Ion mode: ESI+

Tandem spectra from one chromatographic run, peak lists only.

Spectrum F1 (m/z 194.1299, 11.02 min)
{135.0437, 100}
{107.0505, 41}
{133.0673, 35}
{105.0689, 22}
{108.0536, 14}
{134.0672, 13}
{135.0845, 12}
{134.9739, 9}
{155.0555, 8}
{177.8985, 7}
{138.0017, 7}
{154.9411, 6}
{192.1363, 6}
{137.0323, 5}
{123.9645, 5}

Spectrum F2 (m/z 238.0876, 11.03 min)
{176.9850, 100}
{229.0627, 94}
{177.0935, 72}
{178.9786, 63}
{204.0585, 62}
{152.9998, 49}
{169.9548, 44}
{84.0825, 42}
{92.0476, 42}
{190.9562, 42}
{126.9185, 41}
{177.0562, 41}
{179.9831, 41}
{195.0330, 40}
{220.0183, 40}
{91.0545, 38}
{151.9752, 38}
{159.1113, 38}
{190.0034, 37}
{93.0564, 36}
{167.9689, 36}
{199.9507, 36}
{224.2849, 36}
{177.9843, 35}
{213.9705, 35}
{196.0240, 33}
{107.9336, 32}
{124.9533, 32}
{141.0667, 32}
{107.0068, 31}
{149.0137, 31}
{153.9632, 31}
{157.9991, 31}
{163.9695, 31}
{172.9554, 31}
{196.9296, 29}

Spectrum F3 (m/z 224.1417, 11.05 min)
{165.0567, 100}
{91.0536, 99}
{119.0484, 56}
{93.0698, 50}
{77.0395, 30}
{121.0659, 30}
{163.0357, 23}
{147.0421, 21}
{166.0562, 18}
{103.0527, 18}
{79.0544, 16}
{222.1199, 16}
{155.9744, 15}
{166.9448, 14}
{198.9713, 13}
{178.1180, 12}
{119.0158, 11}
{190.0266, 11}
{93.0830, 11}
{125.9924, 10}
{122.0662, 9}
{146.0684, 9}
{152.0602, 9}
{177.9679, 9}
{106.0004, 9}
{92.0564, 8}
{120.0552, 8}
{125.0971, 8}
{184.0205, 8}
{163.0788, 8}
{103.0612, 8}
{153.9575, 8}
{89.0398, 7}
{129.9964, 7}
{186.9728, 7}
{206.1324, 7}

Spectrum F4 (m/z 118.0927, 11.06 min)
{115.9662, 100}
{105.0443, 74}
{107.0210, 72}
{116.1046, 64}
{95.8744, 55}
{90.9479, 53}
{97.9904, 51}

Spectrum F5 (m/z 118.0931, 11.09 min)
{96.0213, 100}
{91.0574, 67}
{76.1060, 36}
{93.0299, 36}

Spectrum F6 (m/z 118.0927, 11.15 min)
{105.0396, 100}
{114.0437, 100}
{113.9636, 93}
{88.0402, 90}
{87.0261, 47}
{96.1249, 43}
{87.9913, 37}

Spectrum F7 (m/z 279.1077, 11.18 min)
{176.9821, 100}
{149.0252, 64}
{219.0596, 58}
{153.9594, 49}
{201.0492, 45}
{135.9463, 44}
{202.9985, 41}
{201.0562, 28}
{178.9854, 28}
{136.9552, 27}
{154.0801, 26}
{194.9915, 26}
{174.9867, 24}
{177.9781, 24}
{130.9781, 24}
{183.0375, 24}
{129.0664, 23}
{89.9386, 23}
{236.0325, 22}
{193.0407, 21}
{126.0801, 17}
{154.9697, 17}
{121.0401, 16}
{179.0151, 16}
{179.9995, 16}
{197.0327, 16}
{233.9235, 16}
{180.9558, 15}
{183.0582, 15}
{203.0167, 15}
{122.9609, 15}
{89.9550, 14}
{155.1031, 14}
{183.9582, 14}
{104.9345, 14}
{150.9785, 14}

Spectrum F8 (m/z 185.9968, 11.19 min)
{148.9620, 100}
{118.9679, 62}
{131.9758, 62}
{132.9654, 46}
{116.9727, 43}
{84.9585, 39}
{134.9579, 35}
{133.9745, 29}
{144.9918, 29}
{116.9506, 28}
{165.0081, 28}
{119.0292, 27}
{102.9493, 25}
{91.0545, 24}
{149.9645, 24}
{161.0618, 24}
{124.9789, 23}
{150.9710, 22}
{162.9791, 22}
{104.9533, 21}
{114.9577, 21}
{136.0449, 21}
{160.0337, 20}
{175.0150, 20}
{114.9758, 16}
{128.9444, 16}
{116.9606, 15}
{115.0332, 14}
{131.9903, 14}
{115.9660, 13}
{161.9742, 13}
{91.9948, 12}
{160.2042, 12}

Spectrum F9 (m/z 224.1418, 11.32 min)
{165.0558, 100}
{91.0542, 52}
{121.0630, 47}
{93.0691, 46}
{119.0472, 25}
{165.0764, 20}
{224.1392, 18}
{103.0515, 12}
{120.0578, 12}
{143.9558, 12}
{77.0391, 12}
{119.0556, 12}
{92.0564, 8}
{109.0257, 8}
{169.0436, 8}
{176.9951, 8}
{202.9622, 8}
{114.9446, 8}
{91.9610, 7}
{178.1211, 7}
{104.0566, 7}
{105.0474, 7}
{118.0425, 7}
{184.9791, 7}
{180.9311, 7}
{198.0999, 7}
{159.0515, 7}
{107.0527, 6}
{132.9593, 6}
{135.0557, 6}
{139.0665, 6}
{155.9852, 6}
{164.9707, 6}
{120.0887, 6}
{133.9745, 6}
{167.0635, 6}

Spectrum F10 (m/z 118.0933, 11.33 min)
{105.0376, 100}
{87.8851, 61}
{113.9652, 55}
{97.0094, 39}
{111.9867, 39}
{108.0194, 36}
{114.1238, 34}
{102.0597, 33}
{115.0661, 22}

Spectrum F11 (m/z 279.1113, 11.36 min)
{149.0218, 100}
{176.9885, 63}
{136.9524, 60}
{219.0591, 47}
{176.9999, 36}
{201.0528, 35}
{220.0587, 34}
{202.9955, 28}
{171.0362, 24}
{205.0163, 21}
{178.9815, 20}
{150.0254, 19}
{177.9775, 18}
{216.9433, 16}
{223.0715, 16}
{236.0401, 15}
{257.0604, 15}
{102.9664, 14}
{131.9692, 14}
{149.0363, 14}
{152.0620, 14}
{232.9108, 14}
{179.9728, 13}
{121.9648, 13}
{144.9512, 13}
{104.0176, 12}
{147.9561, 12}
{177.0725, 12}
{127.0358, 12}
{135.9503, 12}
{149.9833, 12}
{183.0396, 12}
{189.9949, 12}
{192.0027, 12}
{218.0043, 12}
{223.9572, 12}

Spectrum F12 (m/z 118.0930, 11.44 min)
{87.0076, 100}
{90.9021, 85}
{105.0443, 85}
{113.9816, 77}
{92.0491, 72}
{110.9942, 59}
{75.9258, 56}
{80.0679, 46}
{98.8606, 33}
{103.9489, 33}

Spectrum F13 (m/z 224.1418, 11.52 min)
{165.0562, 100}
{121.0613, 79}
{91.0552, 70}
{93.0688, 55}
{149.0218, 29}
{103.0509, 24}
{122.0612, 19}
{95.0480, 16}
{166.0612, 14}
{194.1062, 11}
{77.0383, 11}
{150.9879, 11}
{89.0369, 11}
{120.0568, 11}
{163.0495, 10}
{148.9614, 9}
{182.8843, 9}
{140.0431, 9}
{183.0789, 9}
{157.9779, 8}
{79.0588, 8}
{153.9974, 8}
{163.0397, 8}
{97.0079, 8}
{117.0748, 8}
{130.0017, 8}
{152.0696, 8}
{209.0150, 7}
{114.9643, 7}
{123.9593, 7}
{177.9577, 7}
{196.9790, 7}
{135.9681, 7}
{93.1199, 6}

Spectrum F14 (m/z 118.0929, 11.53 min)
{87.0090, 100}
{83.9296, 54}
{99.8984, 41}
{90.9012, 36}

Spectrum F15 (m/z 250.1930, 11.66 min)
{193.0832, 100}
{207.9827, 46}
{224.9218, 42}
{208.9613, 40}
{250.1891, 36}
{193.1562, 30}
{194.0103, 27}
{224.9434, 27}
{133.9692, 26}
{182.9133, 26}
{198.9023, 25}
{102.9493, 24}
{115.0546, 24}
{160.0725, 24}
{174.9077, 24}
{178.9782, 24}
{207.0807, 24}
{210.9449, 24}
{228.9978, 24}
{182.8864, 23}
{211.9131, 23}
{124.9995, 22}
{190.9647, 22}
{181.9931, 21}
{193.9293, 21}
{220.8866, 21}
{126.9841, 20}
{164.9963, 20}
{208.9840, 20}
{225.0031, 20}
{111.9640, 19}
{181.9209, 19}
{184.9312, 19}
{194.9133, 19}
{201.0454, 19}
{244.9373, 19}

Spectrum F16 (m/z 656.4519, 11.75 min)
{612.4171, 100}
{612.4318, 77}
{613.4282, 34}
{614.4210, 31}
{612.3859, 24}
{185.0950, 20}
{362.1874, 19}
{613.4478, 18}
{187.1085, 17}
{191.1030, 16}
{362.2005, 14}
{127.0335, 13}
{303.1109, 13}
{553.3265, 13}
{285.1032, 13}
{612.4861, 12}
{612.3665, 12}
{612.4634, 12}
{612.5354, 12}
{125.0919, 10}
{302.9297, 10}
{355.2524, 10}
{370.2172, 10}
{245.1410, 9}
{615.5450, 9}
{171.1283, 9}
{592.9120, 9}
{178.1211, 9}
{254.9246, 9}
{294.1879, 9}
{358.2306, 9}
{613.4040, 9}
{143.0866, 8}
{233.1538, 8}
{412.8416, 8}
{454.3421, 8}

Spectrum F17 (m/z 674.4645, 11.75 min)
{185.0974, 100}
{186.0977, 23}
{186.1038, 18}
{229.0824, 9}
{126.0280, 9}
{128.0342, 6}
{572.3644, 6}
{429.8721, 6}
{185.1395, 6}
{624.8267, 5}
{188.0964, 5}
{656.2975, 5}
{230.0971, 5}
{419.3366, 5}
{436.8831, 5}
{601.6853, 5}
{408.9101, 5}
{617.9668, 5}
{202.8837, 4}
{288.9184, 4}
{359.9566, 4}
{414.3702, 4}
{419.0044, 4}
{448.9255, 4}
{469.4129, 4}
{208.1682, 4}
{230.0762, 4}
{316.9648, 4}
{416.9732, 4}
{473.6879, 4}
{564.1974, 4}
{577.3377, 4}
{143.0262, 4}
{157.0711, 4}
{352.0225, 4}
{462.8985, 4}

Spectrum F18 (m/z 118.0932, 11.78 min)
{113.9649, 100}
{105.0365, 30}
{92.0476, 29}
{105.0522, 28}
{94.9428, 26}
{108.9442, 26}
{96.1294, 20}
{86.0535, 16}
{107.1145, 15}
{89.0730, 13}
{92.8690, 10}

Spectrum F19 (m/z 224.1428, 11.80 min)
{165.0545, 100}
{93.0685, 75}
{91.0543, 74}
{121.0674, 22}
{119.0494, 21}
{107.0468, 16}
{166.0634, 14}
{169.0400, 13}
{94.0722, 12}
{103.0602, 12}
{179.9842, 10}
{120.0523, 10}
{155.9355, 8}
{150.0264, 8}
{173.0320, 7}
{79.0683, 7}
{178.0619, 7}
{92.0535, 6}
{122.0646, 6}
{148.9633, 6}
{163.0378, 6}
{116.9705, 6}
{122.0781, 6}
{125.0080, 6}
{147.9691, 6}
{195.0073, 6}
{77.0330, 6}
{159.9466, 6}
{181.1433, 6}
{79.0547, 5}
{135.1198, 5}
{146.9745, 5}
{214.9861, 5}
{84.0783, 5}
{132.9770, 5}
{135.0504, 5}

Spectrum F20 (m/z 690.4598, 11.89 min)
{201.0926, 100}
{183.0832, 33}
{202.1010, 17}
{646.4221, 13}
{628.4197, 13}
{168.0609, 7}
{102.0911, 7}
{203.0927, 7}
{184.0906, 6}
{690.4693, 6}
{118.0864, 5}
{183.1055, 4}
{647.4260, 4}

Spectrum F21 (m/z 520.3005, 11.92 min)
{335.2584, 100}
{335.2816, 23}
{337.2731, 22}
{337.2600, 18}
{173.0176, 12}
{336.2665, 10}
{410.8906, 8}
{362.8872, 8}
{495.1182, 8}
{511.2744, 7}
{425.8002, 7}
{113.0551, 7}
{227.9704, 7}
{260.0561, 7}
{288.9991, 6}
{175.1406, 6}
{192.9244, 6}
{111.0571, 6}
{351.0810, 6}
{478.8092, 6}
{283.1399, 6}
{416.2826, 6}
{422.3011, 6}
{451.8461, 6}
{158.9704, 6}
{199.9053, 6}
{213.1495, 6}
{238.0954, 6}
{271.8790, 6}
{458.8366, 6}
{145.1006, 5}
{301.7931, 5}
{335.3394, 5}
{367.8352, 5}
{417.7425, 5}
{470.8634, 5}

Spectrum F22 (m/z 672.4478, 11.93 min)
{628.4119, 100}
{610.3967, 38}
{629.4130, 21}
{611.4142, 20}
{301.1014, 11}
{118.0867, 7}
{143.0286, 7}
{191.1010, 6}
{580.3619, 6}
{630.4138, 5}
{178.1171, 5}
{224.1266, 5}
{489.2643, 5}
{629.6996, 5}
{366.1630, 4}
{611.4698, 4}

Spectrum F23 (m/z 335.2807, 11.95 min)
{201.0925, 100}
{226.8959, 47}
{130.0542, 46}
{226.8916, 33}
{212.1204, 32}
{245.0715, 29}
{171.1460, 28}
{171.0813, 24}
{245.0839, 22}
{185.0905, 20}
{203.0996, 19}
{246.0911, 19}
{84.0671, 18}
{191.0409, 18}
{252.9438, 18}
{312.0564, 18}
{110.0784, 17}
{180.8817, 17}
{186.8702, 17}
{213.0311, 17}
{240.9289, 17}
{245.8870, 17}
{198.9908, 17}
{200.0655, 17}
{300.8896, 17}
{301.0808, 17}
{109.1009, 16}
{126.0423, 16}
{153.1286, 16}
{102.0875, 16}
{137.0950, 16}
{178.0129, 16}
{252.9584, 16}
{255.9277, 16}
{265.1664, 16}
{292.9080, 16}

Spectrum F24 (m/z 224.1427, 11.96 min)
{165.0559, 100}
{91.0536, 54}
{121.0641, 36}
{93.0688, 31}
{148.9595, 13}
{169.0370, 13}
{92.0576, 13}
{122.0661, 11}
{132.9668, 11}
{93.0819, 10}
{94.0722, 9}
{79.0533, 9}
{177.9536, 8}
{109.0737, 8}
{91.0633, 8}
{92.0697, 8}
{105.0569, 8}
{222.1123, 7}
{77.0813, 7}
{125.9821, 7}
{194.9432, 7}
{119.0492, 7}
{165.0927, 7}
{172.0346, 7}
{102.9478, 6}
{123.0831, 6}
{149.0231, 6}
{165.0769, 6}
{174.9847, 6}
{209.1212, 6}
{161.9956, 6}
{187.9663, 6}
{135.9806, 6}
{152.0564, 6}
{120.0518, 6}
{131.9463, 6}

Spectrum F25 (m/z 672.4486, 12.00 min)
{629.3969, 100}
{201.0896, 99}
{177.1129, 88}
{595.3695, 84}
{628.4141, 84}
{628.4632, 81}
{629.4219, 78}
{280.0712, 63}
{610.3990, 62}
{612.4122, 62}
{611.3989, 55}
{585.7879, 50}
{169.0758, 49}
{332.0229, 49}
{402.9359, 47}
{244.1593, 46}
{330.8469, 46}
{637.3879, 46}
{296.9276, 43}
{366.9080, 43}
{562.7875, 43}
{301.0994, 42}
{348.2214, 42}
{413.9590, 42}
{429.1520, 42}
{432.0268, 42}
{629.4551, 42}
{169.0599, 41}
{348.8930, 41}
{361.1309, 41}
{377.1774, 41}
{407.1382, 41}
{672.4473, 41}
{329.9453, 39}
{368.1011, 39}
{377.1476, 39}

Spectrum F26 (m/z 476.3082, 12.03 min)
{335.2550, 100}
{336.2523, 19}
{328.8270, 12}
{336.2685, 10}
{439.0873, 9}
{215.9861, 9}
{394.7427, 9}
{286.9417, 8}
{379.0497, 8}
{178.1130, 8}
{277.2361, 8}
{92.0462, 8}
{228.1553, 8}
{236.8781, 8}
{311.1511, 8}
{425.8633, 8}
{436.8927, 8}
{178.1232, 7}
{282.8463, 7}
{288.9809, 7}
{294.8658, 7}
{346.0025, 7}
{395.8415, 7}
{91.0531, 7}
{188.9687, 7}
{332.9162, 7}
{104.0676, 7}
{157.9760, 7}
{235.1637, 7}
{301.8649, 7}
{433.1157, 7}
{151.9375, 7}
{157.0979, 7}
{157.9991, 7}
{178.1661, 7}
{204.9473, 7}

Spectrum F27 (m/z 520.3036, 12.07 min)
{335.2579, 100}
{336.2602, 13}
{336.2481, 11}
{184.0704, 8}
{415.2174, 8}
{335.3093, 6}
{348.2525, 6}
{107.0852, 6}
{133.1033, 6}
{502.2561, 6}
{81.0696, 6}
{425.7493, 6}
{261.2209, 5}
{337.2676, 5}
{424.8243, 5}
{335.2958, 4}
{379.8698, 4}

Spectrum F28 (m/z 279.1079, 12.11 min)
{176.9831, 100}
{219.0543, 90}
{149.0226, 81}
{176.9951, 34}
{176.9982, 33}
{201.0476, 32}
{202.9993, 26}
{194.9975, 24}
{130.9798, 23}
{171.0462, 22}
{197.0121, 22}
{135.9427, 22}
{118.9476, 21}
{163.9773, 20}
{177.9804, 20}
{183.0355, 20}
{171.0333, 19}
{195.9971, 17}
{255.8869, 17}
{85.0270, 15}
{154.0696, 15}
{176.0210, 15}
{205.0152, 15}
{221.0163, 15}
{149.0380, 14}
{179.0007, 14}
{203.9951, 14}
{226.9176, 14}
{153.9518, 13}
{210.1585, 13}
{262.0992, 13}
{116.9655, 13}
{213.0087, 13}
{222.9778, 13}
{155.1184, 12}
{253.9211, 12}

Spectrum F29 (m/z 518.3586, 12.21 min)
{335.2585, 100}
{143.0238, 53}
{335.2758, 47}
{184.0699, 31}
{199.1312, 31}
{201.0899, 31}
{348.2441, 27}
{476.3303, 26}
{314.6904, 25}
{432.7858, 24}
{184.0794, 23}
{415.2339, 21}
{118.0824, 20}
{231.0618, 20}
{458.1941, 20}
{168.0543, 19}
{332.4136, 19}
{345.0549, 19}
{463.1456, 19}
{486.8485, 19}
{491.8958, 19}
{425.8697, 18}
{458.0467, 18}
{221.0982, 18}
{225.8834, 18}
{235.7956, 18}
{415.7706, 18}
{516.3441, 18}
{160.9899, 17}
{238.8756, 17}
{387.2299, 17}
{109.1009, 17}
{325.0254, 17}
{478.8327, 17}
{209.9167, 16}
{223.9847, 16}

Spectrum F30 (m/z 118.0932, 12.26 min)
{96.0228, 100}
{104.9675, 97}
{86.0933, 89}
{115.9644, 80}
{111.9721, 63}
{76.9591, 60}
{94.9398, 51}
{113.9669, 46}

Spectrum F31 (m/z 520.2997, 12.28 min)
{476.3334, 100}
{335.2555, 68}
{458.3261, 56}
{143.0287, 42}
{459.3192, 30}
{335.2731, 29}
{184.0812, 21}
{415.2213, 20}
{415.2993, 15}
{337.2680, 15}
{322.8285, 15}
{477.3231, 15}
{261.2216, 14}
{348.2491, 14}
{368.1083, 14}
{440.9098, 14}
{429.8023, 13}
{438.0134, 13}
{106.0556, 12}
{130.9985, 12}
{453.8985, 12}
{170.0706, 12}
{295.1287, 12}
{319.8658, 12}
{452.8522, 12}
{174.1453, 12}
{227.0353, 12}
{239.1501, 12}
{159.1152, 11}
{369.8874, 11}
{392.9473, 11}
{408.8018, 11}
{411.3096, 11}
{420.0109, 11}
{423.2454, 11}
{484.0861, 11}

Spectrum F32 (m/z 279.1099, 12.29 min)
{219.0571, 100}
{149.0247, 99}
{153.9560, 38}
{92.0249, 36}
{176.9764, 32}
{150.0264, 32}
{179.0068, 31}
{171.0107, 30}
{176.9850, 28}
{201.0483, 25}
{236.0307, 21}
{179.0022, 20}
{202.9954, 20}
{129.0695, 19}
{179.0095, 19}
{171.0322, 19}
{177.9880, 17}
{197.0112, 17}
{249.8557, 17}
{148.9906, 16}
{177.9715, 16}
{262.9382, 14}
{120.9576, 14}
{199.0081, 14}
{237.0242, 14}
{136.9732, 13}
{114.9846, 13}
{90.9479, 13}
{147.9840, 13}
{118.9524, 12}
{159.0959, 12}
{159.9698, 12}
{193.9868, 12}
{200.8869, 12}
{260.0338, 12}
{89.9419, 11}

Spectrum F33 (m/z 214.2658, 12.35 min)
{89.0604, 100}
{151.9353, 100}
{117.9411, 92}
{214.2669, 92}
{87.0436, 90}
{133.0847, 85}
{153.9518, 85}
{199.9464, 85}
{192.9648, 82}
{146.9523, 80}
{170.9281, 80}
{157.0346, 77}
{114.9479, 72}
{170.0805, 70}
{196.0862, 70}
{203.0625, 70}
{188.9224, 68}
{95.0846, 65}
{190.9901, 62}
{108.9123, 60}
{204.9845, 60}
{154.9735, 57}
{152.1904, 47}
{164.9452, 47}
{174.9847, 45}
{151.9790, 40}
{172.9998, 40}
{90.0160, 38}

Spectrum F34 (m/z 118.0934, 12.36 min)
{105.0380, 100}
{113.9652, 53}
{111.9802, 50}
{93.9461, 48}
{72.9412, 40}
{102.9478, 37}
{70.9326, 32}
{92.0829, 27}
{80.9593, 23}

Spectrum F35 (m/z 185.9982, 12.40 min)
{148.9607, 100}
{132.9680, 50}
{118.9675, 46}
{116.9728, 38}
{117.9796, 34}
{150.9522, 31}
{119.9747, 29}
{115.9661, 28}
{117.9710, 25}
{149.9814, 25}
{114.9557, 23}
{145.9537, 19}
{142.9603, 18}
{160.0279, 18}
{115.0529, 17}
{102.9695, 17}
{161.9742, 15}
{143.9963, 15}
{115.9842, 14}
{89.9405, 13}
{129.0313, 13}
{129.0730, 12}
{133.9745, 12}
{151.9884, 12}
{126.1110, 11}
{135.9967, 11}
{149.9552, 11}
{84.9579, 11}
{99.0495, 11}
{131.9709, 11}
{134.9632, 11}
{163.0436, 11}
{135.9663, 10}
{156.0827, 10}
{117.9560, 10}
{160.9530, 10}

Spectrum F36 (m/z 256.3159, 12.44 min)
{176.9840, 100}
{117.9601, 90}
{144.1775, 83}
{156.9733, 75}
{197.0606, 75}
{244.9445, 75}
{117.9541, 71}
{127.9670, 71}
{159.0264, 69}
{189.9781, 69}
{194.9945, 69}
{158.9762, 67}
{164.1577, 67}
{220.9048, 63}
{232.9996, 63}
{176.9443, 62}
{108.0879, 60}
{188.9372, 60}
{213.9258, 60}
{231.9819, 60}
{95.0876, 58}
{144.1874, 58}
{172.0166, 58}
{114.0895, 56}
{233.9071, 56}
{74.9380, 54}
{114.9544, 54}
{123.0526, 54}
{176.9157, 54}
{212.1806, 54}
{84.0797, 52}
{84.9579, 52}
{115.9677, 52}
{125.0217, 52}
{143.9265, 52}
{213.8944, 52}

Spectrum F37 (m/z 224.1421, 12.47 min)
{165.0541, 100}
{93.0698, 83}
{149.0240, 43}
{121.0650, 43}
{91.0522, 29}
{79.0561, 15}
{222.1100, 13}
{92.0568, 12}
{121.0759, 11}
{150.0302, 8}
{122.0679, 7}
{166.0737, 7}
{177.9577, 7}
{171.9724, 7}
{147.9896, 6}
{171.0482, 6}
{125.9632, 6}
{165.0828, 6}
{159.9718, 6}
{200.9694, 6}
{118.0392, 6}
{175.9661, 6}
{177.0665, 6}
{197.9772, 6}
{214.9839, 6}
{117.0815, 6}
{201.9668, 6}
{102.0473, 5}
{106.0383, 5}
{115.0086, 5}
{144.1341, 5}
{148.9595, 5}
{202.9906, 5}
{91.0633, 5}
{116.9970, 5}
{119.0492, 5}

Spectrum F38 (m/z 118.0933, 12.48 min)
{105.0380, 100}
{96.0994, 51}
{111.9867, 35}
{103.0627, 34}
{92.0491, 28}

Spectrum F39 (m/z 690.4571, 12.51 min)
{201.0919, 100}
{246.0872, 96}
{202.1004, 78}
{628.4089, 74}
{246.0990, 66}
{654.3956, 50}
{118.0860, 49}
{646.4276, 38}
{672.3817, 32}
{610.4006, 31}
{592.3915, 29}
{417.9319, 26}
{421.9709, 25}
{143.0282, 25}
{506.1954, 21}
{582.1052, 20}
{636.3723, 20}
{629.4337, 19}
{494.7436, 18}
{601.3662, 17}
{201.1387, 16}
{202.0125, 16}
{261.1632, 16}
{478.8561, 16}
{543.1015, 16}
{551.6290, 16}
{277.2514, 16}
{386.8354, 16}
{620.7861, 16}
{103.0612, 15}
{203.1018, 15}
{266.1719, 15}
{353.0429, 15}
{357.8656, 15}
{390.1423, 15}
{399.1530, 15}

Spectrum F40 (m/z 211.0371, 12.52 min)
{193.0139, 100}
{90.9012, 54}
{195.1146, 54}
{190.0034, 37}
{195.0415, 28}
{157.9953, 27}
{196.1270, 26}
{142.0830, 25}
{99.0464, 24}
{167.0279, 23}
{165.0632, 23}
{95.0846, 22}
{114.0355, 21}
{192.1130, 19}
{193.0328, 19}
{198.9088, 19}
{165.0160, 18}
{90.9757, 16}
{193.9719, 15}
{151.9677, 11}
{193.2349, 10}
